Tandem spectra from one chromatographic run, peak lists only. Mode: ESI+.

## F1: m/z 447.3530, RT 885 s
85.1064 4
93.0714 4
109.1027 5
135.0422 5
149.0299 37
156.0868 4
169.1029 7
174.1269 6
219.1075 6
237.1560 5
319.3159 5
320.0989 16
321.1996 7
321.2141 4
322.1993 5
343.2157 6
377.2603 4
378.7047 4
400.3119 5
406.1064 4
419.7595 19
447.3526 100

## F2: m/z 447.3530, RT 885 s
149.0251 18
149.0497 4
158.1011 3
174.1360 3
197.0392 4
197.1353 3
199.0621 3
199.1439 4
222.1326 5
273.1868 4
279.2179 3
300.2848 3
321.1745 6
321.2034 14
328.9922 5
333.1135 3
347.7094 4
389.2576 4
393.2933 4
407.1267 3
433.2247 3
447.3513 100

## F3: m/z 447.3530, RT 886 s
71.0894 3
95.0876 3
117.0717 3
149.0225 5
175.1283 3
185.0973 6
195.0490 4
207.0428 5
214.1654 7
284.8678 3
292.1380 3
298.3214 4
321.2121 12
322.2271 6
353.2033 4
363.2211 5
381.4146 3
389.3173 3
412.7389 3
414.2075 5
442.8066 3
447.3524 100

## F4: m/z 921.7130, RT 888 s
639.4506 1
921.7105 100

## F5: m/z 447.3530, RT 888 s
73.0536 12
118.0751 7
121.0337 13
122.0952 6
136.0135 8
147.0776 7
149.1385 7
161.1386 7
172.1186 8
183.1055 6
190.0737 6
198.1492 7
271.2315 7
287.1655 14
304.1255 8
321.2053 29
373.1963 18
374.2692 7
403.7755 8
421.1970 9
434.2753 7
447.3538 100

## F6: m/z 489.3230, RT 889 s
130.9944 5
132.0034 22
133.0016 5
134.0001 11
135.1213 6
197.0424 24
198.0503 14
199.0539 31
200.0652 72
201.0635 15
202.0641 25
215.0534 5
265.1068 11
267.1157 14
335.1807 5
447.3531 46
448.3585 13
471.3118 100
472.3152 27
473.3120 39
474.3172 8
489.3246 38

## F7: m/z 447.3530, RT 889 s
67.0588 17
105.0726 19
130.9994 18
149.0255 42
149.0434 21
157.0905 32
171.1099 12
172.0901 13
176.0021 18
194.1118 15
208.0345 22
212.1459 53
213.0748 13
224.0368 16
227.1644 13
303.6853 17
321.2072 100
326.9785 14
360.0473 15
377.4139 14
399.1782 23
402.2256 18

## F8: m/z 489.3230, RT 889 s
130.9946 7
132.0027 25
134.0021 9
135.1220 7
197.0427 18
198.0487 18
199.0556 27
200.0651 81
201.0631 15
202.0639 27
215.0589 6
265.1056 11
266.1147 6
267.1198 13
333.1679 6
447.3522 49
448.3554 17
471.3118 100
472.3162 34
473.3117 49
474.3129 8
489.3214 46

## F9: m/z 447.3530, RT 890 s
88.0305 2
116.0569 2
134.0942 3
148.0764 2
149.0285 6
165.0697 2
189.0831 8
191.0021 3
195.1035 3
202.1446 2
207.0395 4
211.1372 2
236.2120 3
248.1957 3
261.1938 2
312.1550 3
321.2084 22
326.9869 4
358.3365 2
387.2458 2
433.2465 2
447.3518 100

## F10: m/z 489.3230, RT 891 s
130.9963 6
132.0017 24
134.0016 6
135.1209 7
197.0428 17
198.0505 15
199.0559 14
200.0650 61
201.0554 9
201.0714 7
202.0655 17
215.0573 5
265.1053 8
267.1184 12
321.2150 7
447.3508 100
448.3555 41
471.3113 93
472.3153 26
473.3127 29
474.3131 6
489.3252 28

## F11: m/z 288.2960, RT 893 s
70.0693 38
81.0739 9
84.0825 5
88.0777 100
95.0866 5
98.0968 6
106.0909 72
136.1057 5
146.0725 6
151.1263 10
168.0858 6
184.1173 5
214.0843 5
222.9580 6
226.2581 5
227.0205 5
244.2624 5
250.9641 12
261.1437 5
270.2808 5
270.2996 8
273.1616 7

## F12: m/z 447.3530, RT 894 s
88.0265 4
93.0342 5
116.0602 11
124.1253 4
147.0650 6
148.1159 4
149.0506 5
151.0496 5
151.0748 4
166.0888 6
186.1423 7
208.0454 4
209.0309 3
258.1413 3
281.2020 3
321.2139 4
325.9815 3
326.0042 4
341.0182 8
391.0563 3
404.2436 4
447.3478 100

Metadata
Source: Bacillus velezensis and Burkholderia glumae
MS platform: Xevo G2 Q-Tof
Preparation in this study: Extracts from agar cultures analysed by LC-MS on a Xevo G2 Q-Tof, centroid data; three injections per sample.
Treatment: co-culture with B. glumae
Setting: co-culture zone, B. velezensis side
Study: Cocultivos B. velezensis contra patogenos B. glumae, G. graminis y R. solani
